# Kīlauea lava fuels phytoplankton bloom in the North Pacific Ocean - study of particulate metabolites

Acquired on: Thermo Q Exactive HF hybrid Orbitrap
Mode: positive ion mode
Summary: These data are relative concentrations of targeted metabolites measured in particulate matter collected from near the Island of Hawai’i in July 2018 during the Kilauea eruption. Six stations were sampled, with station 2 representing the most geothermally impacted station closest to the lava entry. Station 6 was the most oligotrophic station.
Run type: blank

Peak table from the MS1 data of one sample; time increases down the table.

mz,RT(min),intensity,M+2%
129.9792,1.01,1.3e5,-
161.0322,1.01,1.1e5,-
122.0369,1.01,1.0e5,-
155.0703,1.01,9.5e4,-
116.1186,1.01,6.1e4,-
98.0969,1.01,5.8e4,-
140.0474,1.01,5.3e4,-
181.0859,1.01,4.9e4,-
230.0847,1.01,4.2e4,-
180.0445,1.01,4.1e4,-
177.0911,1.01,3.6e4,-
143.0109,1.01,3.5e4,-
105.9542,1.01,3.2e4,-
184.0303,1.02,4.2e4,-
160.1081,1.02,2.2e5,-
200.9908,1.02,4.0e4,-
152.9472,1.02,3.8e4,-
241.2163,1.02,3.3e4,-
154.9670,1.02,3.2e4,-
268.1042,1.03,3.1e5,-
111.9687,1.03,2.0e5,-
124.0414,1.03,1.4e5,-
141.0470,1.03,1.0e5,-
112.0761,1.03,5.6e4,-
136.0637,1.03,5.1e4,-
312.9432,1.03,3.6e4,-
172.9962,1.03,3.2e4,-
141.0340,1.03,1.8e5,-
224.1001,1.03,3.6e4,-
142.1228,1.03,3.2e4,-
111.0921,1.04,4.5e5,-
145.0164,1.04,1.4e5,-
164.0706,1.05,7.1e4,-
196.0283,1.05,6.7e4,-
186.1854,1.05,6.3e4,-
332.1818,1.05,5.3e4,-
144.0656,1.05,5.0e4,-
147.0135,1.05,4.9e4,-
165.0678,1.05,3.5e4,-
315.0955,1.05,3.4e4,-
183.9450,1.05,4.7e4,-
96.9614,1.05,3.6e4,-
154.0863,1.05,3.5e4,-
133.0861,1.06,3.0e5,-
177.1122,1.06,2.1e5,-
169.0688,1.06,7.6e4,-
170.9578,1.06,6.4e4,-
279.0752,1.06,4.6e4,-
173.9594,1.06,4.2e4,-
160.1333,1.06,3.3e5,-
126.9722,1.06,1.2e5,-
233.0786,1.06,1.1e5,-
187.0942,1.06,8.5e4,-
114.9645,1.06,8.3e4,-
191.0915,1.06,5.5e4,-
200.9912,1.06,4.9e4,-
113.0237,1.06,4.1e4,-
107.0707,1.06,3.5e4,-
201.0734,1.06,3.5e4,-
137.0459,1.07,5.9e5,-
199.1806,1.07,1.3e5,-
128.1436,1.07,8.8e4,-
121.0651,1.07,7.3e4,-
185.1173,1.07,6.9e4,-
117.0913,1.07,5.5e4,-
123.0490,1.07,5.0e4,-
157.0837,1.07,6.1e5,-
126.1280,1.07,2.9e5,-
135.1017,1.07,1.5e5,-
152.1282,1.07,1.4e5,-
129.0542,1.07,5.5e4,-
219.0540,1.07,5.0e4,-
237.1333,1.07,4.8e4,-
249.1850,1.07,3.9e4,-
158.1176,1.07,3.6e4,-
209.1021,1.08,4.4e5,-
277.1259,1.08,4.2e5,-
254.1599,1.08,3.5e5,-
300.2019,1.08,2.9e5,-
219.1227,1.08,1.9e5,-
226.1286,1.08,1.4e5,-
257.1861,1.08,7.5e4,-
180.1595,1.08,4.8e4,-
140.0343,1.08,3.6e4,-
181.1274,1.08,6.3e5,-
272.1705,1.08,4.0e5,-
128.0708,1.08,2.0e5,-
164.1009,1.08,1.7e5,-
185.0422,1.08,1.5e5,-
123.0807,1.08,1.1e5,-
141.9835,1.08,6.6e4,-
276.1193,1.08,5.5e4,-
172.9957,1.08,3.7e4,-
110.5221,1.09,2.2e5,-
146.0812,1.09,9.5e4,-
168.0632,1.09,5.3e4,-
101.0714,1.09,5.3e4,-
259.1153,1.09,4.4e4,-
111.5223,1.09,3.6e4,-
211.1695,1.09,3.5e4,-
289.0843,1.10,7.2e4,-
129.0216,1.10,4.7e4,-
191.1391,1.10,4.5e4,-
158.1540,1.10,9.2e4,-
156.9661,1.10,8.8e4,-
117.9548,1.10,3.3e4,-
159.0653,1.10,3.2e4,-
129.0544,1.11,5.0e4,-
245.0634,1.11,3.9e4,-
109.0923,1.11,8.1e4,-
181.0859,1.11,4.6e4,-
332.1917,1.11,4.0e4,-
241.1047,1.11,3.6e4,-
127.1249,1.12,3.5e5,-
173.1303,1.12,3.3e5,-
159.1493,1.12,1.8e5,-
110.0986,1.12,4.5e4,-
108.0860,1.12,3.9e4,-
214.9009,1.12,3.3e4,-
188.1282,1.12,5.3e4,-
218.1750,1.12,4.8e4,-
158.0813,1.12,4.2e4,-
172.1240,1.12,3.4e4,-
223.0966,1.13,1.9e5,-
143.0703,1.13,1.2e5,-
228.1208,1.13,4.7e4,-
126.1186,1.13,4.6e4,-
162.0074,1.13,1.4e5,-
103.0547,1.13,1.0e5,-
98.0141,1.13,3.7e4,-
172.0968,1.13,3.2e4,-
216.0957,1.14,1.6e5,-
274.1220,1.14,4.0e4,-
190.1075,1.14,3.9e4,-
214.0698,1.14,9.7e4,-
132.1021,1.14,4.0e4,-
178.0580,1.14,3.4e4,-
119.0858,1.15,1.1e5,-
214.1100,1.15,8.6e4,-
181.0261,1.15,4.6e4,-
185.0809,1.15,3.8e4,-
220.1181,1.15,3.7e4,-
165.0911,1.16,1.4e5,-
129.0540,1.16,4.7e4,-
237.0750,1.16,3.5e4,-
183.1017,1.17,1.6e5,-
172.9774,1.17,6.5e4,-
214.1152,1.17,6.0e4,-
213.2830,1.17,4.0e4,-
200.9912,1.17,3.7e4,-
252.1092,1.17,3.5e4,-
122.0195,1.17,3.1e5,-
181.1587,1.17,3.3e4,-
143.1180,1.18,1.6e5,-
179.1067,1.18,4.7e4,-
165.1126,1.18,3.8e4,-
97.9692,1.18,3.8e4,-
148.9771,1.19,4.7e5,-
116.9722,1.19,6.4e4,-
300.2018,1.19,3.9e4,-
119.0606,1.19,9.7e4,-
148.5225,1.19,4.3e4,-
107.9508,1.19,4.1e4,-
176.9719,1.20,4.6e5,-
128.1436,1.20,1.0e5,-
146.1540,1.21,5.1e5,-
157.0836,1.21,2.7e5,-
156.1020,1.21,2.4e5,-
147.0805,1.21,5.1e4,-
98.0141,1.21,3.9e4,-
447.3472,1.21,3.3e4,-
371.8650,1.21,3.3e4,-
186.9563,1.21,3.8e5,-
139.0754,1.21,3.0e5,-
194.1227,1.21,1.3e5,-
180.1594,1.21,1.2e5,-
117.0913,1.21,6.9e4,-
152.1282,1.21,4.8e4,-
125.9613,1.21,4.6e4,-
129.0546,1.21,4.5e4,-
288.9192,1.21,3.2e4,-
166.9432,1.22,4.7e4,-
165.1275,1.22,3.2e4,-
141.9587,1.23,6.3e5,-
216.0956,1.23,1.4e5,-
108.9586,1.23,4.0e4,-
146.9614,1.23,1.1e5,-
137.0962,1.23,9.5e4,-
208.1181,1.23,9.0e4,-
248.0507,1.23,8.5e4,-
97.0081,1.23,7.8e4,-
204.9669,1.23,6.1e4,-
208.1083,1.23,5.3e4,-
157.9739,1.23,4.4e4,-
200.9724,1.24,1.9e5,-
244.2021,1.24,3.5e4,-
253.1599,1.24,3.4e4,-
202.1439,1.24,3.4e4,-
246.1701,1.25,9.8e4,-
294.1549,1.25,6.5e4,-
121.0286,1.25,3.9e4,-
193.1276,1.25,3.6e4,-
173.9594,1.25,3.3e4,-
149.0809,1.26,3.9e4,-
301.1152,1.26,6.9e4,-
129.0545,1.26,4.7e4,-
140.0707,1.26,4.1e4,-
197.1223,1.27,8.2e4,-
107.0496,1.27,5.5e4,-
181.1274,1.27,5.3e4,-
180.1195,1.27,3.5e4,-
216.0960,1.28,1.4e5,-
316.0528,1.28,6.0e4,-
199.0966,1.28,4.6e4,-
217.1073,1.28,3.8e4,-
151.9786,1.28,3.2e4,-
206.1752,1.28,3.7e4,-
200.9911,1.28,3.4e4,-
141.9834,1.29,5.4e4,-
143.1067,1.30,4.4e5,-
99.0142,1.30,9.9e4,-
177.1122,1.30,7.8e4,-
317.1101,1.30,5.2e4,-
200.9911,1.30,4.6e4,-
268.1544,1.30,3.8e4,-
133.0861,1.31,9.3e4,-
211.0617,1.31,5.4e4,-
277.1049,1.31,5.1e4,-
125.0027,1.31,3.5e4,-
159.1016,1.31,3.4e4,-
195.1230,1.31,5.4e4,-
223.0635,1.31,3.9e4,-
201.1098,1.32,6.0e4,-
222.5775,1.32,5.4e4,-
209.1387,1.32,5.3e4,-
253.1481,1.32,1.5e5,-
158.0812,1.32,5.7e4,-
221.1536,1.32,3.4e4,-
142.0864,1.33,1.1e5,-
263.1491,1.33,5.1e4,-
120.0811,1.33,3.2e4,-
316.1968,1.33,5.4e5,-
178.1227,1.33,3.4e5,-
253.1283,1.33,3.3e5,-
275.1102,1.33,2.1e5,-
344.2281,1.33,9.7e4,-
148.1059,1.33,5.1e4,-
111.1172,1.33,3.7e4,-
124.0759,1.33,3.5e4,-
270.1549,1.34,3.3e5,-
298.1862,1.34,2.8e5,-
142.0976,1.34,9.2e4,-
321.1522,1.34,7.5e4,-
447.3472,1.34,3.3e4,-
97.5149,1.35,1.1e5,-
125.0712,1.35,6.2e4,-
173.9593,1.35,3.9e4,-
232.1545,1.36,5.2e4,-
116.0168,1.36,5.2e4,-
225.1597,1.36,5.0e4,-
200.9910,1.36,3.9e4,-
150.0852,1.37,1.3e5,-
216.0957,1.37,1.3e5,-
178.0863,1.37,1.0e5,-
208.1333,1.37,7.7e4,-
270.1337,1.37,3.8e4,-
376.2179,1.37,3.3e4,-
99.0141,1.37,1.1e5,-
129.0544,1.37,3.9e4,-
289.0895,1.38,4.0e4,-
105.0703,1.39,9.9e4,-
173.9584,1.39,3.4e4,-
216.0953,1.40,1.3e5,-
237.0871,1.40,5.5e4,-
317.1101,1.41,7.8e4,-
129.0547,1.41,4.8e4,-
226.0386,1.41,9.0e4,-
134.0364,1.41,3.7e4,-
242.0111,1.41,3.6e4,-
132.9754,1.41,3.2e4,-
239.1755,1.42,4.8e5,-
117.1025,1.42,4.9e5,-
144.1020,1.42,6.2e4,-
186.1125,1.43,4.4e4,-
348.9327,1.44,3.5e4,-
172.0968,1.45,8.9e4,-
217.1546,1.45,3.7e4,-
344.2280,1.46,1.0e5,-
424.1847,1.46,4.1e4,-
130.0653,1.46,3.9e4,-
161.0057,1.46,3.5e4,-
241.1547,1.46,6.5e4,-
278.8905,1.46,3.5e4,-
129.0544,1.46,3.4e4,-
157.0860,1.47,1.6e5,-
229.1183,1.47,1.2e5,-
226.1438,1.47,5.4e5,-
247.1667,1.47,4.5e5,-
124.0871,1.47,1.2e5,-
205.1548,1.48,5.6e4,-
129.0545,1.48,3.6e4,-
125.0599,1.49,1.9e5,-
142.0863,1.49,1.8e5,-
160.0968,1.49,8.6e4,-
146.1176,1.49,5.2e4,-
185.0809,1.49,3.9e4,-
403.1212,1.49,6.8e4,-
172.9959,1.49,3.2e4,-
209.1386,1.50,5.0e4,-
99.0141,1.50,8.4e4,-
171.0652,1.50,3.7e4,-
180.1211,1.51,4.7e4,-
164.1009,1.52,1.2e5,-
169.1274,1.52,9.4e4,-
138.0883,1.52,8.5e4,-
167.0703,1.53,7.0e4,-
252.1442,1.53,7.0e4,-
184.0969,1.53,4.8e4,-
129.0546,1.53,3.4e4,-
184.9610,1.53,3.1e4,-
202.1074,1.54,9.8e4,-
286.1280,1.54,5.0e4,-
203.0915,1.55,7.2e4,-
149.1173,1.56,5.4e4,-
129.0540,1.56,4.0e4,-
288.9192,1.56,3.4e4,-
172.9959,1.58,3.7e4,-
129.0546,1.59,3.1e4,-
103.0323,1.59,3.5e4,-
161.1285,1.60,3.4e4,-
297.1811,1.60,3.3e4,-
157.0860,1.60,1.2e5,-
214.1150,1.60,5.3e4,-
173.9586,1.60,4.0e4,-
107.9508,1.60,3.3e4,-
259.9918,1.61,1.2e5,-
245.1861,1.61,5.8e4,-
204.1230,1.61,4.7e4,-
140.1070,1.61,3.6e4,-
261.9897,1.61,1.2e5,-
200.9907,1.61,4.0e4,-
99.0141,1.62,1.0e5,-
305.1571,1.63,4.8e5,-
162.9982,1.63,3.2e4,-
172.9963,1.63,3.5e4,-
168.0656,1.63,3.5e4,-
99.0141,1.64,8.4e4,-
199.9966,1.64,3.2e4,-
159.0062,1.65,5.4e4,-
388.2542,1.65,3.5e4,-
200.9911,1.65,3.4e4,-
360.2228,1.66,4.1e5,-
331.9160,1.66,3.4e4,-
170.1176,1.66,5.3e4,-
297.1545,1.68,1.2e5,-
342.2123,1.68,1.2e5,-
314.1809,1.68,3.9e5,-
319.1364,1.68,4.1e4,-
156.1020,1.69,7.3e4,-
200.9911,1.69,4.3e4,-
216.0961,1.69,1.5e5,-
302.1962,1.69,1.3e5,-
141.9835,1.69,6.9e4,-
129.0545,1.69,3.7e4,-
218.1386,1.69,3.2e4,-
218.9843,1.70,3.1e4,-
192.1384,1.70,3.8e4,-
195.1098,1.71,7.1e4,-
137.0820,1.71,4.2e4,-
129.0544,1.71,4.0e4,-
197.1223,1.71,2.2e5,-
196.1160,1.71,1.6e5,-
138.0883,1.71,4.4e4,-
214.9005,1.71,3.5e4,-
213.2830,1.71,3.4e4,-
231.9709,1.72,6.8e4,-
258.1701,1.72,3.9e4,-
223.1541,1.73,3.3e4,-
252.1442,1.73,3.3e4,-
157.0860,1.74,1.2e5,-
328.1602,1.74,3.3e4,-
99.0141,1.75,9.9e4,-
181.0859,1.75,5.0e4,-
114.0737,1.77,6.5e5,-
134.0635,1.77,1.1e5,-
238.2013,1.77,7.2e4,-
193.1436,1.77,1.3e5,-
99.0141,1.77,8.3e4,-
210.1702,1.77,3.8e4,-
215.1254,1.78,1.7e5,-
270.1337,1.78,1.5e5,-
211.1695,1.78,3.3e4,-
221.1536,1.78,3.2e4,-
147.9897,1.79,5.9e4,-
367.2077,1.79,4.2e4,-
216.0962,1.80,1.2e5,-
151.0965,1.80,1.0e5,-
173.0809,1.80,6.9e4,-
468.2114,1.80,4.3e4,-
236.0741,1.80,4.1e4,-
